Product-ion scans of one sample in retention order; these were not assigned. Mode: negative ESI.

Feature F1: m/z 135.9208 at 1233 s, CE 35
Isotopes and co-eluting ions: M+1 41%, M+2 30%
> 30 %: 61.9880 | 5–30 %: 116.5362, 71.5686, 67.7093, 65.7194, 62.0514, 54.1645, 51.5359

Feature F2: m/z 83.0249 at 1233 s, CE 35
> 30 %: 83.0247, 73.0813, 61.0311, 55.9038

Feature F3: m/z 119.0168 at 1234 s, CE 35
> 30 %: 59.0135

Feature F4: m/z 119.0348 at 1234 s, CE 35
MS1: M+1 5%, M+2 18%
> 30 %: 59.0135

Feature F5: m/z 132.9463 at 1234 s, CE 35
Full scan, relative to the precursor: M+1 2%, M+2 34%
> 30 %: 59.0134 | 5–30 %: 123.5850, 116.1683, 107.0121, 53.0845

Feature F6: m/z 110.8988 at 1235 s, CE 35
> 30 %: 103.6992, 88.7549, 86.1821, 76.1824, 76.0608, 72.5818, 71.1499, 62.5522, 53.3654, 53.0318

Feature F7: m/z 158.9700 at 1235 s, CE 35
> 30 %: 59.0135 | 5–30 %: 61.0176, 60.9928 | ≤ 5 %: 60.0168

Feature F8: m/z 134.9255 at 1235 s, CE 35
> 30 %: 107.0495, 99.9252, 59.0135 | 5–30 %: 98.8659

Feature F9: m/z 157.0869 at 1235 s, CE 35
> 30 %: 59.0135

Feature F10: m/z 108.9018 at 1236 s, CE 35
> 30 %: 107.1024, 99.8891, 68.8839, 67.0297, 62.9207

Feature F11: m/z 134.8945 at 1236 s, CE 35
> 30 %: 134.8942, 99.9252 | 5–30 %: 107.0494, 85.8841, 69.9850, 59.0134

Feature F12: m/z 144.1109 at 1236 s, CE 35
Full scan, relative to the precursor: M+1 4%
> 30 %: 144.1103, 121.0318, 89.9239, 61.9880

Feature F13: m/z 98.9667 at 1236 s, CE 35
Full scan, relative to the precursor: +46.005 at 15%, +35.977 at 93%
> 30 %: 60.9926, 59.0134 | 5–30 %: 88.8390, 84.2095, 62.7654, 62.5672, 60.5865, 53.4651, 52.7495, 50.0919

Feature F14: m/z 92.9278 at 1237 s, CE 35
> 30 %: 90.6039, 85.8161, 75.6567, 66.2751, 66.1100, 65.0140, 60.9541, 59.0134, 54.2603, 51.5722

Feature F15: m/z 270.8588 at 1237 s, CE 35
> 30 %: 244.0172, 166.1177, 59.0134, 58.9237

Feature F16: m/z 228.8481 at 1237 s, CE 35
> 30 %: 199.8814, 150.0032, 149.9847, 92.9273, 59.0133

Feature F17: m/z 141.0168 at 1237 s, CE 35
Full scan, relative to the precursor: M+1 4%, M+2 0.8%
> 30 %: 59.0135

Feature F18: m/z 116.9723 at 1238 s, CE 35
> 30 %: 99.9252, 94.0751, 59.0133 | 5–30 %: 76.1110, 52.0660

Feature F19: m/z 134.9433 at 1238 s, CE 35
> 30 %: 99.9253, 59.0134 | 5–30 %: 90.9351, 63.8858, 60.9928, 51.0659

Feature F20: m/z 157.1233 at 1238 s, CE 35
> 30 %: 59.0135

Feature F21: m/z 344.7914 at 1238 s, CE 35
> 30 %: 108.9014 | 5–30 %: 288.1964, 201.9463, 114.0794, 73.0161

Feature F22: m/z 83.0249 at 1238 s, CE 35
> 30 %: 83.0245, 62.8916, 55.9454, 54.0816

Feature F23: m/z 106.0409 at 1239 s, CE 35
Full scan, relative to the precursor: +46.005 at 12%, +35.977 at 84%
> 30 %: 65.0140, 59.0135 | 5–30 %: 106.0407, 60.0167

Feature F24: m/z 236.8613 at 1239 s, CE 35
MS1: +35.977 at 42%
> 30 %: 180.7955, 135.8543, 72.9693, 68.0207, 64.0300, 59.0134

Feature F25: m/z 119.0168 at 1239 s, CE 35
> 30 %: 59.0135

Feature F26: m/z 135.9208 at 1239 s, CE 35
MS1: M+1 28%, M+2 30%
> 30 %: 61.9881 | 5–30 %: 129.9414, 80.8514, 66.1038, 55.3049, 53.2499, 51.7855, 50.7763

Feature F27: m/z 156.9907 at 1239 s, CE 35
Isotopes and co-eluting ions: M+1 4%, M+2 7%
> 30 %: 59.0135

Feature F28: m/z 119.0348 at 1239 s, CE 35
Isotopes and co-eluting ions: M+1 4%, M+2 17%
> 30 %: 59.0135

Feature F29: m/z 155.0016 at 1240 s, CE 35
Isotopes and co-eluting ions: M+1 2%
> 30 %: 59.0135 | ≤ 5 %: 76.9695

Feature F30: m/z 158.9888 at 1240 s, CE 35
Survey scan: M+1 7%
> 30 %: 59.0135 | 5–30 %: 60.9927 | ≤ 5 %: 61.0176, 60.0168

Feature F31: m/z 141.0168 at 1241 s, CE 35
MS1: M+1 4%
> 30 %: 59.0135 | ≤ 5 %: 78.9183

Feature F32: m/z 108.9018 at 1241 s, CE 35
> 30 %: 94.4050, 67.0297

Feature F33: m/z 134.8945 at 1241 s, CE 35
> 30 %: 134.8943, 99.9251 | 5–30 %: 59.0135

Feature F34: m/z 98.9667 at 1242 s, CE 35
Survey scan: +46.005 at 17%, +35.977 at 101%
> 30 %: 60.9928 | 5–30 %: 88.5570, 67.0945, 60.6819, 59.0134, 58.6615, 53.3744, 51.8886

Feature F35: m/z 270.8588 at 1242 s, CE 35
> 30 %: 139.9143, 137.1442, 66.0546, 59.0134

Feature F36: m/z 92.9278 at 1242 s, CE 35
> 30 %: 70.5963, 65.0141, 59.0134, 56.6387, 56.5343, 53.4240, 50.0998

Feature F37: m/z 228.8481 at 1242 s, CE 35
> 30 %: 92.9275, 90.1039, 59.0134, 52.9172, 50.0319

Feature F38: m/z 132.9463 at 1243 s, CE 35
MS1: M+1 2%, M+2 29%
> 30 %: 59.0136 | 5–30 %: 130.7046, 120.1332, 109.2802, 93.6738, 92.7042, 91.5158, 87.5652, 81.2816, 78.0448

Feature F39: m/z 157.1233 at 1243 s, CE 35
> 30 %: 59.0135

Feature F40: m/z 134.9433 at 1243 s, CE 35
> 30 %: 123.1170, 107.0495, 99.9252, 59.0134 | 5–30 %: 100.1360, 97.0246, 83.0347, 57.9400

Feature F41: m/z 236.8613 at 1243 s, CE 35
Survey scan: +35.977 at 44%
> 30 %: 207.9015, 133.9946, 127.0462, 108.9975, 79.9293, 72.9875, 72.9693, 59.0134

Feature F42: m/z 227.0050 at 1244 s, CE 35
> 30 %: 59.0135 | 5–30 %: 166.9832, 64.9355

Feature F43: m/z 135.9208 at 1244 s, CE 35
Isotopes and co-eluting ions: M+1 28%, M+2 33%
> 30 %: 61.9880 | 5–30 %: 131.2549, 107.0495, 78.2086, 77.2388, 60.9396, 55.7476, 50.5361

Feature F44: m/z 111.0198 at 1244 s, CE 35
> 30 %: 96.9829, 95.8165, 86.5156, 80.4065, 78.5826, 53.4614, 53.3432, 52.6183

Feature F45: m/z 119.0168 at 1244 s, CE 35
> 30 %: 59.0135

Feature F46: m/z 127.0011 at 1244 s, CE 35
> 30 %: 59.0135 | 5–30 %: 76.0452, 68.9953, 64.0220, 59.0149, 58.9402

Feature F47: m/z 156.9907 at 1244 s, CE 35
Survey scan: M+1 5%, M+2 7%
> 30 %: 59.0135

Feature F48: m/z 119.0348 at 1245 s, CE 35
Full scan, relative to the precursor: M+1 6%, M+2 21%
> 30 %: 59.0135

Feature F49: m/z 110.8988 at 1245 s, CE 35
> 30 %: 104.5619, 104.4994, 86.2671, 80.5976, 72.6863, 69.3112, 69.2198, 62.0310

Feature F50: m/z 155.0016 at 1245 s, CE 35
> 30 %: 59.0135

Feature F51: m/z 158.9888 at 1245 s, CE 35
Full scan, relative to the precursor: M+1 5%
> 30 %: 59.0135 | 5–30 %: 61.0176, 60.9928 | ≤ 5 %: 60.0167

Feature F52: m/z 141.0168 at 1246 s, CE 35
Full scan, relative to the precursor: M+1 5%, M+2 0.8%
> 30 %: 59.0135

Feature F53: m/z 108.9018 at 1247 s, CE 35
> 30 %: 95.1931, 68.8222, 67.8314, 53.6068

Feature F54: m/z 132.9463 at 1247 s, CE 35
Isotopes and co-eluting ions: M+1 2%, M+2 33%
> 30 %: 59.0135 | 5–30 %: 119.4132, 90.7903, 79.8012, 77.6828, 75.6316, 73.6439, 57.9537, 57.5287

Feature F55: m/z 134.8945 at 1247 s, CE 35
> 30 %: 134.8943, 99.9252, 59.0134 | 5–30 %: 107.0494, 107.0357, 104.1352, 100.0688, 90.9353, 63.0275

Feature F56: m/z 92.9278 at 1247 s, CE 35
> 30 %: 65.0140, 59.0133, 58.0522, 57.8939 | 5–30 %: 55.9267

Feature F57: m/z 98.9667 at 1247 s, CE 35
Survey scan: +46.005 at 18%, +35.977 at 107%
> 30 %: 65.7390, 60.9927 | 5–30 %: 91.8249, 80.6352, 70.1467, 62.9425

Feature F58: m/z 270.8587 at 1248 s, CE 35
> 30 %: 173.0408, 153.9867, 77.8906, 59.0134

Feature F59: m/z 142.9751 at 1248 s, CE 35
> 30 %: 59.0135 | ≤ 5 %: 99.0057, 82.8799, 80.9163, 76.9834

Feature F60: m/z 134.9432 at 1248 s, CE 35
> 30 %: 107.0497, 106.8443, 99.9252, 68.8823, 60.9927, 59.0134

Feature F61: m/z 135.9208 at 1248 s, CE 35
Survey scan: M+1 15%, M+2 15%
> 30 %: 61.9881 | 5–30 %: 124.0160, 71.9340, 65.8860

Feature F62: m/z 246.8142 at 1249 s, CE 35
> 30 %: 175.0759, 110.8985, 108.9016 | 5–30 %: 215.8144, 107.0120, 87.0279, 87.0139, 81.9973, 60.8920, 59.0134

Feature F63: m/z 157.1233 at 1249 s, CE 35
> 30 %: 59.0135

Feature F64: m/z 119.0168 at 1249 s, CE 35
> 30 %: 59.0135

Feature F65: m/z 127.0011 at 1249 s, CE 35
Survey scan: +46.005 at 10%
> 30 %: 59.0135 | 5–30 %: 94.0094, 90.0694, 78.0035, 55.9791

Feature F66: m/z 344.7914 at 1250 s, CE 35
> 30 %: 340.4076, 284.2682, 233.2631, 149.9974, 149.9913, 149.9848, 108.9015, 98.8800, 92.9277, 86.9891

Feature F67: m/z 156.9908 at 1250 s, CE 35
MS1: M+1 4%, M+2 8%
> 30 %: 59.0135

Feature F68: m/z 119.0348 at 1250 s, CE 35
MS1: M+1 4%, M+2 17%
> 30 %: 59.0135

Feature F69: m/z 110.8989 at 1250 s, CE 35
> 30 %: 90.8347, 69.0517, 66.7153, 65.9467

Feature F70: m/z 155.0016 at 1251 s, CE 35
> 30 %: 59.0135 | ≤ 5 %: 76.9695

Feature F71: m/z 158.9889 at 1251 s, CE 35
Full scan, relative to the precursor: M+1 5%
> 30 %: 59.0135 | 5–30 %: 61.0178, 60.9928 | ≤ 5 %: 60.0168

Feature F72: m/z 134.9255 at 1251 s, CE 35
> 30 %: 99.9253, 81.9868, 59.0134

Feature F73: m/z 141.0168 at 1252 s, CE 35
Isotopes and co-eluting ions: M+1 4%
> 30 %: 59.0135 | ≤ 5 %: 78.9184

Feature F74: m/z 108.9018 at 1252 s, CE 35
> 30 %: 78.5083, 51.3690, 50.6474

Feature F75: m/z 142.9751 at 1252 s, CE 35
> 30 %: 59.0135 | 5–30 %: 80.9163 | ≤ 5 %: 120.8734

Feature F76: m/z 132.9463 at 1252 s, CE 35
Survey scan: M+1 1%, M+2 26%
> 30 %: 59.0135 | 5–30 %: 104.6810, 74.0201, 69.1214, 57.8658, 57.6392

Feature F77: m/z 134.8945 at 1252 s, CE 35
> 30 %: 134.8941, 99.9253 | 5–30 %: 111.0320, 93.0341, 59.0133, 58.0295

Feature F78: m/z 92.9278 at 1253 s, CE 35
> 30 %: 87.0012, 65.0141, 59.0135, 58.9885

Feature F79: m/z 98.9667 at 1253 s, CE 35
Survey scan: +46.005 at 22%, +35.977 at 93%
> 30 %: 60.9928 | 5–30 %: 59.0134

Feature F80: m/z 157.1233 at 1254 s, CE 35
> 30 %: 59.0135

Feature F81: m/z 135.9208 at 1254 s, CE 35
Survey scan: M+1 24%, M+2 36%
> 30 %: 61.9881 | 5–30 %: 110.8211, 100.9256, 89.1345, 82.9249, 53.5153

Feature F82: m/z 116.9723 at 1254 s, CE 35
> 30 %: 110.3749, 108.3795, 99.9250, 80.7067, 77.3479, 74.7716, 59.0135, 58.3261, 57.7423

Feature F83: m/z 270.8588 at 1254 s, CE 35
> 30 %: 233.7802, 207.2160, 143.9633, 140.8372, 117.9483, 112.9772, 59.0134, 56.9974

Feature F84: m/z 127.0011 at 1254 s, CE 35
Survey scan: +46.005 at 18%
> 30 %: 59.0135 | 5–30 %: 106.6292, 97.7542, 96.1337, 90.4234, 88.7260, 88.7079, 61.1076, 58.3617, 50.7406

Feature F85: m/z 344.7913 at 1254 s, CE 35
> 30 %: 284.2663, 232.8818, 231.9381, 195.0741, 153.0279, 108.9015, 97.1268, 96.0465, 62.9250

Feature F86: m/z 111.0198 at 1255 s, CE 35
> 30 %: 77.3409, 75.9161, 69.3598, 62.9853, 62.6112, 51.4656

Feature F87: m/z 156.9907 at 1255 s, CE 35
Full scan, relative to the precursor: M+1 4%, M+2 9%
> 30 %: 59.0135

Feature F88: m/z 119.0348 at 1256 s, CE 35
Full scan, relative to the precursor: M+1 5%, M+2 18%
> 30 %: 59.0135

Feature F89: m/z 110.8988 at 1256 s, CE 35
> 30 %: 70.5755, 69.8610, 63.1374, 63.0463, 54.8041, 52.7572

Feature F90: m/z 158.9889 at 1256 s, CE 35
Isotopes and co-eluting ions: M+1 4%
> 30 %: 59.0135 | ≤ 5 %: 61.0176, 60.9926, 60.0168

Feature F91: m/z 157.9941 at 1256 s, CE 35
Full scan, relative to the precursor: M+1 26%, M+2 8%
> 30 %: 59.0135 | 5–30 %: 60.0168 | ≤ 5 %: 93.0509

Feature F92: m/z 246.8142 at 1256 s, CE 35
> 30 %: 108.9015 | 5–30 %: 201.1605, 175.0763, 137.1559, 110.8984, 70.9519

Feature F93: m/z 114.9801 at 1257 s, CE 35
> 30 %: 110.9308, 101.0278, 81.0316, 71.0499, 63.0131, 55.9204, 54.0543

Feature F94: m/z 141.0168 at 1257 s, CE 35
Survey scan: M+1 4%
> 30 %: 59.0135

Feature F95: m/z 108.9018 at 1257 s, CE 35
> 30 %: 101.4572, 86.9665, 71.1774, 70.4046, 66.3362, 53.1108

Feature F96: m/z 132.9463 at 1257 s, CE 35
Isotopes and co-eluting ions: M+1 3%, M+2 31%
> 30 %: 59.0135 | 5–30 %: 130.8398, 126.9686, 99.1257, 62.0564

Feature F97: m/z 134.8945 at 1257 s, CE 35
> 30 %: 134.8942, 99.9252, 59.0134 | 5–30 %: 107.0497, 95.0103, 90.9355, 87.9956

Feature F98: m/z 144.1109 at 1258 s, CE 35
> 30 %: 144.1104, 134.1294, 99.9251, 98.1128

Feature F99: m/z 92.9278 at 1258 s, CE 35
> 30 %: 65.0537, 65.0140, 59.9468, 59.0134

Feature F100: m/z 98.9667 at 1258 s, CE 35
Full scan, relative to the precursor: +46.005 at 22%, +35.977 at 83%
> 30 %: 60.9926 | 5–30 %: 87.6476, 74.6017, 69.6380, 69.4159, 66.2924, 62.0664, 50.5638

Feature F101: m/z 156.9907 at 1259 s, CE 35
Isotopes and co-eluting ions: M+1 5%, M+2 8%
> 30 %: 59.0135

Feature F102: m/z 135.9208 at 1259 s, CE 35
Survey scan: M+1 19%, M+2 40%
> 30 %: 61.9880 | 5–30 %: 126.8430, 122.8358, 108.0534, 107.8756, 85.1169, 83.8847

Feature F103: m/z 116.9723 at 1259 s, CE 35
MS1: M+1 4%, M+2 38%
> 30 %: 99.9252, 79.8804, 76.0583, 59.0134

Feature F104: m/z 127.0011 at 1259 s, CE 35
> 30 %: 59.0135 | 5–30 %: 114.3275, 94.6687, 79.3750, 64.8550, 59.5304, 56.5293, 54.3156, 53.5777

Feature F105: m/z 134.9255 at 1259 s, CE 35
> 30 %: 107.0495, 99.9252, 59.0134

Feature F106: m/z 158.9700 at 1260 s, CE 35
> 30 %: 59.0135 | ≤ 5 %: 61.0176, 60.9926, 60.0167

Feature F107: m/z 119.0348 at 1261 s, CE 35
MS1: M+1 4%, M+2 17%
> 30 %: 59.0135

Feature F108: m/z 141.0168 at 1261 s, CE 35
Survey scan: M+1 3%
> 30 %: 59.0135

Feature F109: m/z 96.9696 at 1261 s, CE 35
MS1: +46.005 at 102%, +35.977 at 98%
> 30 %: 60.9928 | 5–30 %: 84.0107, 76.0969, 67.5901, 63.1686, 59.8855

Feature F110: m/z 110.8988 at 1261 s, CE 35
> 30 %: 71.3191, 66.9622, 51.7505

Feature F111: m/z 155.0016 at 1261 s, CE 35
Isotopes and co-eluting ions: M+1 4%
> 30 %: 59.0135 | ≤ 5 %: 76.9695

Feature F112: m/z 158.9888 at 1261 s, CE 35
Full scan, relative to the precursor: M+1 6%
> 30 %: 59.0135 | 5–30 %: 61.0177 | ≤ 5 %: 60.9926, 60.0167

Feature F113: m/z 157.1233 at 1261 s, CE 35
> 30 %: 59.0135

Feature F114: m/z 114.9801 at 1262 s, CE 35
> 30 %: 99.2942, 92.2888, 71.6351, 64.0941, 54.8173, 52.4655

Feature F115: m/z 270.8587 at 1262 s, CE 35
> 30 %: 173.5428, 122.5940, 76.3279, 68.5302, 63.9728, 59.3389, 59.0134, 51.3243

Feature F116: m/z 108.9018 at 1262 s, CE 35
> 30 %: 94.9309, 67.0296, 55.0435, 50.0047

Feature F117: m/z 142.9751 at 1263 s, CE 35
> 30 %: 59.0135 | ≤ 5 %: 108.9724, 80.9163, 79.9599, 60.0168

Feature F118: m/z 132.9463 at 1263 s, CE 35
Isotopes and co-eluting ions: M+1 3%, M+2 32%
> 30 %: 59.0135 | 5–30 %: 129.9187, 102.9670, 100.8518

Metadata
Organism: Vibrio cholerae
Acquired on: Thermo Fusion Orbitrap
Sample: method: hilic neg; strain: N16961 background; genotype: wild type; material: bacterial cells; sample source: Bacterial origin
Data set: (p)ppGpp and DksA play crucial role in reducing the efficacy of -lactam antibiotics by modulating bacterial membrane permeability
